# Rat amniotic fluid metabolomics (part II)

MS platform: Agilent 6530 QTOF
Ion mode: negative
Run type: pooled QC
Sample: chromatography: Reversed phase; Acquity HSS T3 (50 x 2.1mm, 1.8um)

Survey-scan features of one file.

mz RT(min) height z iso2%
255.227 18.14 1.5e3 - -
238.078 18.15 3.8e3 - -
248.962 18.15 2.0e3 - -
255.160 18.16 6.5e3 1 -
134.892 18.16 1.8e3 - -
119.908 18.17 1.6e3 - -
102.956 18.20 3.3e3 - -
372.901 18.21 1.5e3 - -
531.309 18.22 3.1e3 - -
541.338 18.23 4.8e3 1 -
368.896 18.23 3.7e3 - -
539.250 18.26 7.0e3 1 -
537.327 18.28 1.5e3 1 -
366.900 18.28 3.1e3 - -
583.310 18.28 2.3e3 1 -
219.846 18.28 1.6e3 - -
370.894 18.28 1.5e3 - -
280.622 18.30 2.1e3 - -
399.212 18.30 1.7e3 - -
412.967 18.31 1.8e3 - -
333.207 18.32 6.4e3 1 -
599.252 18.32 2.2e3 1 -
368.970 18.32 1.6e3 - -
509.264 18.33 1.5e3 - -
201.889 18.33 1.4e3 - -
134.891 18.33 1.8e3 - -
371.179 18.33 1.7e3 - -
134.865 18.35 1.8e3 - -
367.211 18.35 1.6e3 - -
213.149 18.36 3.9e3 1 -
631.240 18.38 5.9e3 1 12
224.564 18.38 2.5e3 - -
237.149 18.41 1.5e3 - -
370.178 18.42 2.8e3 - -
301.120 18.42 1.8e3 - -
415.216 18.43 1.9e3 - -
300.200 18.44 2.6e3 - -
567.317 18.46 2.4e3 1 -
514.285 18.48 6.0e3 1 -
221.946 18.49 2.7e3 - -
265.851 18.49 1.6e3 - -
215.165 18.53 2.3e3 - -
225.066 18.54 2.9e3 - -
447.135 18.55 4.7e3 1 -
270.208 18.56 1.5e3 - -
565.303 18.58 6.0e3 1 -
283.112 18.59 1.7e3 - -
309.205 18.61 3.7e3 1 -
407.279 18.61 1.8e3 1 -
541.338 18.62 4.7e3 1 -
531.309 18.62 2.9e3 1 32
224.062 18.65 9.4e3 - -
215.869 18.65 1.7e3 - -
257.175 18.66 4.5e3 1 -
448.306 18.66 2.8e3 1 -
219.847 18.66 1.7e3 - -
497.275 18.67 1.0e4 1 -
351.217 18.68 9.0e3 1 -
239.082 18.68 1.7e3 - -
581.240 18.69 4.3e3 1 -
567.313 18.69 4.6e3 - -
134.893 18.69 1.9e3 - -
446.291 18.72 8.5e3 1 -
357.093 18.73 3.2e3 1 -
289.108 18.73 3.1e3 1 -
557.238 18.73 2.1e3 1 -
419.065 18.73 2.0e3 1 -
223.134 18.73 1.7e3 - -
335.111 18.74 1.1e4 1 -
351.077 18.74 4.3e3 1 -
325.082 18.74 4.2e3 1 32
427.215 18.74 2.3e3 1 -
510.253 18.78 2.7e3 - -
565.301 18.78 2.6e3 1 -
321.087 18.79 1.5e3 - -
331.116 18.79 5.2e3 1 -
219.847 18.80 1.6e3 - -
393.086 18.80 1.6e3 - -
265.852 18.80 1.6e3 - -
253.083 18.81 7.6e3 1 -
367.209 18.83 2.0e3 - -
459.196 18.84 1.5e3 - -
353.232 18.84 3.4e3 - -
397.220 18.85 6.4e3 1 11
365.210 18.85 4.5e3 - -
465.245 18.85 3.6e3 1 -
351.217 18.86 9.1e3 1 -
387.195 18.86 2.7e3 - -
509.274 18.89 4.1e3 - -
357.208 18.89 2.5e3 1 -
134.887 18.89 2.3e3 - -
311.222 18.89 1.7e3 1 -
335.081 18.90 6.3e3 - -
273.111 18.91 8.5e3 1 -
624.339 18.91 4.3e3 - -
403.070 18.91 3.0e3 1 -
305.049 18.91 2.9e3 1 -
324.022 18.91 2.5e3 - -
511.261 18.91 1.5e3 - -
161.133 18.92 5.2e3 1 -
341.097 18.92 2.8e3 - -
701.460 18.92 2.5e3 1 -
334.050 18.92 2.5e3 - -
263.083 18.92 1.6e3 - -
325.050 18.92 1.5e3 - -
333.207 18.93 9.7e3 1 -
369.180 18.93 2.2e3 1 -
531.310 18.94 1.1e4 - -
533.305 18.94 5.4e3 1 7
627.285 18.94 3.6e3 1 -
625.344 18.94 1.7e3 - -
401.196 18.94 1.5e3 - -
609.325 18.94 1.5e3 1 -
335.222 18.95 7.8e3 1 -
532.294 18.96 7.3e3 - -
594.262 18.96 2.1e3 1 -
522.261 18.97 2.2e3 - -
393.263 18.97 1.6e3 1 -
600.275 18.97 1.5e3 - -
201.889 18.98 1.5e3 - -
600.282 18.98 1.5e3 - -
511.271 18.99 1.5e3 - -
134.890 18.99 2.8e3 - -
215.868 19.01 1.8e3 - -
431.185 19.02 8.7e3 1 -
556.326 19.02 5.0e3 1 -
233.862 19.02 1.9e3 - -
479.264 19.04 1.9e3 1 -
387.285 19.07 2.4e3 1 -
367.213 19.07 2.3e3 - -
579.278 19.08 2.7e3 - -
134.888 19.11 2.6e3 - -
567.317 19.12 6.8e3 1 -
646.320 19.13 1.5e3 1 -
239.082 19.13 1.5e3 - -
134.886 19.14 2.5e3 - -
610.360 19.14 2.1e3 1 -
624.339 19.14 9.4e3 1 11
269.176 19.14 1.7e3 - -
375.218 19.15 2.3e3 - -
248.962 19.17 2.0e3 - -
351.217 19.19 4.3e3 - -
257.176 19.21 6.9e3 1 -
397.206 19.21 1.8e3 1 -
232.914 19.21 1.6e3 - -
491.286 19.21 1.5e3 - -
367.213 19.22 3.3e3 1 -
464.302 19.23 6.0e3 1 -
453.253 19.23 1.9e3 1 -
403.209 19.24 2.8e3 - -
353.233 19.24 3.8e3 1 -
610.358 19.25 2.2e3 1 -
134.884 19.27 2.4e3 - -
232.919 19.27 1.7e3 - -
273.206 19.29 2.0e3 1 -
310.931 19.29 2.5e3 - -
288.619 19.29 1.7e3 - -
285.126 19.30 5.0e3 1 -
421.230 19.32 1.8e3 1 -
351.217 19.33 5.3e3 1 -
510.253 19.34 8.1e3 - -
437.290 19.34 1.1e4 1 6
391.285 19.34 3.8e3 1 -
459.271 19.35 1.7e3 1 -
146.932 19.35 1.5e3 - -
511.258 19.36 3.2e3 - -
489.271 19.38 1.9e3 1 -
489.276 19.39 1.9e3 1 -
583.312 19.39 1.9e3 1 -
254.623 19.39 3.6e3 2 -
134.893 19.39 2.7e3 - -
337.235 19.41 2.4e3 1 -
646.320 19.41 2.2e3 1 -
129.936 19.41 1.9e3 - -
279.866 19.41 1.7e3 - -
257.819 19.41 1.6e3 - -
293.176 19.41 1.4e3 - -
399.220 19.42 5.3e3 1 -
281.175 19.42 1.6e3 - -
265.852 19.42 1.6e3 - -
233.861 19.43 1.7e3 - -
546.296 19.44 4.4e3 1 40
215.870 19.44 1.6e3 - -
359.223 19.44 8.6e3 1 -
255.822 19.44 1.7e3 - -
641.353 19.44 1.7e3 1 -
493.244 19.45 7.7e3 1 -
471.242 19.45 4.0e3 1 11
609.313 19.46 4.0e3 - -
566.332 19.48 2.2e3 - -
238.078 19.49 4.2e3 - -
580.326 19.52 5.4e3 1 9
225.066 19.53 2.8e3 - -
403.210 19.57 3.3e3 1 -
371.198 19.57 2.1e3 1 48
311.222 19.59 4.1e3 1 -
627.375 19.59 3.0e3 1 -
361.236 19.62 1.9e3 - -
528.264 19.63 7.3e3 - -
377.237 19.63 3.6e3 1 -
304.914 19.63 2.6e3 - -
351.217 19.64 3.3e3 - -
243.196 19.64 2.4e3 - -
232.915 19.64 1.8e3 - -
523.327 19.65 2.9e3 1 -
513.294 19.65 1.9e3 1 -
343.248 19.66 1.8e3 1 -
277.145 19.67 2.7e3 1 -
333.206 19.67 2.5e3 1 -
136.892 19.67 1.6e3 - -
219.847 19.68 1.5e3 - -
411.203 19.69 4.7e3 - -
433.281 19.69 4.1e3 1 -
498.930 19.70 6.1e3 1 -
239.165 19.71 1.1e4 1 -
233.154 19.71 1.1e4 1 -
495.295 19.71 9.7e3 1 -
453.285 19.72 3.0e3 1 -
529.267 19.72 2.8e3 - -
425.202 19.73 2.0e3 1 -
166.924 19.74 1.8e3 - -
164.927 19.74 5.1e3 - -
615.244 19.75 7.5e3 1 10
649.208 19.75 2.4e3 1 59
353.232 19.75 1.6e3 - -
681.218 19.76 2.0e3 1 -
505.246 19.79 3.1e3 1 -
433.259 19.82 3.0e3 1 -
233.862 19.82 1.6e3 - -
337.237 19.83 5.0e3 1 -
367.200 19.84 1.8e3 - -
570.298 19.84 4.2e3 1 43
624.330 19.84 1.5e3 1 -
345.134 19.85 8.7e3 1 -
335.106 19.85 2.8e3 1 -
407.108 19.85 2.8e3 - -
648.314 19.85 2.5e3 - -
371.197 19.85 2.0e3 - -
403.210 19.85 1.9e3 1 -
413.126 19.85 1.6e3 - -
528.346 19.87 5.3e3 - -
301.095 19.87 2.0e3 - -
651.484 19.88 2.1e3 1 -
815.566 19.88 1.9e3 1 35
300.068 19.88 1.6e3 - -
611.289 19.89 2.8e3 1 -
604.204 19.89 2.4e3 1 78
624.261 19.89 1.7e3 1 -
542.332 19.90 1.6e3 1 -
495.294 19.90 1.6e3 - -
641.355 19.93 3.0e3 1 12
492.276 19.93 2.3e3 1 -
145.928 19.94 1.7e3 - -
361.238 19.96 4.6e3 1 -
362.238 19.97 1.6e3 - -
311.222 19.99 4.9e3 1 10
403.210 19.99 3.0e3 1 -
528.178 20.00 4.0e3 1 -
371.198 20.00 2.5e3 - -
173.926 20.00 2.2e3 - -
413.118 20.02 6.4e3 1 -
475.092 20.02 4.2e3 - -
346.135 20.03 9.0e3 - -
707.237 20.03 3.4e3 - -
408.104 20.03 2.6e3 - -
444.063 20.03 2.3e3 - -
629.222 20.04 2.8e3 1 -
613.373 20.04 2.4e3 1 -
757.488 20.04 2.4e3 1 -
741.174 20.04 2.3e3 - -
280.622 20.04 2.1e3 - -
255.822 20.04 8.1e3 - -
499.000 20.04 6.1e3 - -
500.997 20.04 4.6e3 - -
162.839 20.04 3.2e3 - -
635.342 20.04 1.8e3 - -
155.866 20.04 1.7e3 - -
219.846 20.04 1.5e3 - -
257.819 20.05 8.3e3 - -
442.984 20.05 4.5e3 - -
160.842 20.05 3.1e3 - -
394.051 20.05 2.9e3 - -
978.345 20.05 1.5e3 - -
422.030 20.06 4.5e3 - -
976.346 20.06 2.4e3 - -
451.016 20.06 2.3e3 - -
517.303 20.06 2.0e3 - -
424.020 20.06 1.6e3 - -
403.018 20.07 8.7e3 1 75
647.196 20.07 4.5e3 - -
655.218 20.07 2.5e3 1 -
451.107 20.07 2.2e3 - -
645.251 20.08 8.9e3 - -
690.190 20.08 7.6e3 1 38
695.248 20.08 7.3e3 - -
875.404 20.08 5.7e3 1 -
147.008 20.08 5.3e3 - -
464.079 20.08 4.2e3 1 -
685.161 20.08 3.8e3 - -
337.238 20.08 3.4e3 - -
855.417 20.08 3.2e3 1 37
207.837 20.08 2.7e3 - -
579.496 20.08 2.1e3 - -
686.228 20.08 1.9e3 - -
649.190 20.08 1.8e3 - -
387.121 20.08 1.6e3 - -
615.389 20.08 1.6e3 - -
127.113 20.09 1.0e4 - -
887.368 20.09 8.6e3 1 -
645.241 20.09 8.6e3 1 -
696.238 20.09 5.1e3 1 -
932.367 20.09 4.5e3 1 -
662.197 20.09 4.2e3 1 44
437.092 20.09 3.9e3 - -
627.374 20.09 3.9e3 1 -
939.373 20.09 3.6e3 1 -
561.304 20.09 3.1e3 1 -
617.272 20.09 2.8e3 1 -
110.976 20.09 2.7e3 - -
361.123 20.09 2.3e3 - -
452.012 20.09 2.0e3 - -
423.039 20.09 1.7e3 - -
674.218 20.09 1.7e3 - -
917.401 20.09 1.6e3 - -
121.030 20.09 8.4e3 - -
636.231 20.09 4.6e3 - -
654.213 20.09 4.2e3 - -
938.355 20.09 3.5e3 - -
450.092 20.09 3.3e3 - -
593.253 20.09 3.3e3 1 -
904.379 20.09 2.8e3 - -
657.204 20.09 2.6e3 1 -
281.151 20.09 2.4e3 - -
631.280 20.09 2.2e3 - -
953.395 20.09 1.9e3 1 -
420.022 20.10 5.5e3 1 -
205.160 20.10 3.3e3 - -
407.013 20.10 2.0e3 - -
457.210 20.10 1.9e3 - -
437.036 20.11 5.9e3 - -
134.893 20.11 4.6e3 - -
709.263 20.11 2.2e3 - -
648.196 20.11 1.9e3 - -
788.471 20.11 1.7e3 - -
977.348 20.11 1.5e3 - -
450.014 20.12 9.7e3 - -
589.374 20.12 2.9e3 1 -
637.234 20.12 2.8e3 - -
205.840 20.13 3.3e3 - -
191.860 20.13 3.0e3 - -
443.979 20.13 2.9e3 - -
136.890 20.13 1.8e3 - -
424.014 20.13 1.8e3 - -
798.423 20.13 1.8e3 1 -
224.566 20.13 1.7e3 - -
734.171 20.13 1.6e3 - -
269.840 20.13 1.5e3 - -
635.240 20.14 5.0e3 - -
431.080 20.14 4.9e3 - -
501.994 20.14 3.5e3 - -
193.857 20.14 2.9e3 - -
259.816 20.14 2.7e3 - -
935.374 20.14 2.3e3 1 -
197.808 20.14 2.2e3 - -
472.069 20.14 2.0e3 1 82
195.811 20.14 1.9e3 - -
153.869 20.14 1.8e3 - -
466.259 20.14 1.8e3 - -
982.346 20.14 1.6e3 - -
740.173 20.14 5.6e3 1 49
417.061 20.14 4.0e3 - -
686.242 20.14 2.1e3 - -
219.846 20.14 1.6e3 - -
512.013 20.15 5.6e3 - -
836.472 20.15 4.6e3 1 -
514.011 20.15 4.5e3 1 23
508.037 20.15 1.6e3 - -
269.838 20.15 1.6e3 - -
601.322 20.15 1.6e3 - -
929.360 20.15 1.5e3 - -
707.238 20.16 2.8e3 1 -
646.255 20.16 2.4e3 - -
373.134 20.16 2.3e3 - -
754.191 20.16 2.0e3 1 -
407.101 20.17 1.1e4 1 -
604.324 20.17 3.0e3 1 23
406.071 20.18 4.9e3 - -
454.093 20.18 1.5e3 - -
413.120 20.19 5.0e3 1 -
475.090 20.19 3.5e3 - -
905.471 20.19 2.3e3 1 -
403.083 20.19 2.0e3 - -
823.325 20.19 1.9e3 1 -
829.340 20.19 1.5e3 1 -
611.356 20.19 5.8e3 1 15
673.321 20.19 3.9e3 1 14
672.296 20.19 2.5e3 - -
679.341 20.19 2.2e3 - -
430.296 20.19 1.8e3 1 -
411.146 20.20 4.1e3 1 -
